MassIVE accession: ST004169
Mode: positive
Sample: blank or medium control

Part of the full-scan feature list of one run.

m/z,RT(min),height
168.065,6.55,9.2e3
170.997,6.55,9.0e3
84.058,6.58,4.4e4
216.979,6.58,2.4e4
166.117,6.58,1.4e4
167.986,6.58,1.4e4
173.100,6.58,1.4e4
198.008,6.58,1.2e4
231.143,6.58,1.2e4
110.105,6.58,9.2e3
212.105,6.62,3.3e4
227.175,6.62,1.6e4
125.096,6.62,1.5e4
95.086,6.62,1.4e4
144.065,6.62,1.3e4
127.073,6.62,1.2e4
131.056,6.62,9.6e3
155.070,6.62,9.5e3
139.061,6.65,7.1e4
229.199,6.65,1.3e4
231.124,6.65,1.3e4
197.128,6.65,1.2e4
89.054,6.65,1.1e4
114.094,6.65,1.0e4
147.055,6.65,1.0e4
190.107,6.68,1.8e4
265.177,6.68,1.7e4
227.211,6.68,1.2e4
203.081,6.68,1.1e4
176.078,6.68,1.1e4
170.092,6.68,8.6e3
99.081,6.68,8.0e3
127.095,6.72,1.5e4
184.133,6.72,1.4e4
182.117,6.72,1.3e4
252.207,6.72,9.2e3
125.060,6.72,8.5e3
154.061,6.72,8.2e3
148.097,6.75,4.3e4
190.050,6.75,1.3e4
122.547,6.75,1.2e4
130.097,6.75,1.0e4
212.128,6.75,1.0e4
225.087,6.75,1.0e4
214.107,6.75,9.0e3
244.201,6.75,7.4e3
118.123,6.78,4.1e4
332.323,6.78,1.5e4
134.092,6.78,1.4e4
366.073,6.78,9.6e3
154.049,6.78,9.0e3
118.070,6.82,1.8e4
173.092,6.82,1.6e4
252.909,6.82,1.0e4
120.081,6.85,1.2e4
222.950,6.88,1.4e4
132.065,6.88,1.2e4
126.091,6.91,1.2e5
135.076,6.91,9.7e4
250.051,6.91,4.7e4
114.111,6.91,3.4e4
152.100,6.91,1.5e4
124.041,6.91,1.3e4
181.122,6.91,1.2e4
209.128,6.91,1.2e4
158.190,6.91,1.1e4
121.101,6.91,1.1e4
680.479,6.91,1.1e4
124.059,6.91,9.7e3
99.056,6.95,9.8e4
182.190,6.95,9.2e4
118.091,6.95,3.2e4
155.154,6.95,1.2e4
163.123,6.95,1.0e4
167.101,6.95,8.8e3
196.001,6.98,9.8e3
252.575,7.02,2.7e4
173.081,7.02,2.2e4
150.128,7.02,1.6e4
118.050,7.02,1.4e4
225.134,7.02,1.2e4
124.097,7.02,1.2e4
182.092,7.02,9.6e3
210.087,7.02,8.4e3
176.078,7.02,7.4e3
164.970,7.05,1.6e4
166.980,7.05,8.5e3
213.011,7.08,1.3e4
161.092,7.08,9.9e3
195.138,7.08,8.3e3
291.068,7.12,1.1e4
118.123,7.15,4.4e4
89.054,7.15,1.1e4
170.997,7.15,9.8e3
162.076,7.15,8.1e3
179.118,7.15,7.6e3
536.164,7.18,1.4e4
159.076,7.18,1.1e4
134.096,7.18,1.0e4
249.961,7.18,9.4e3
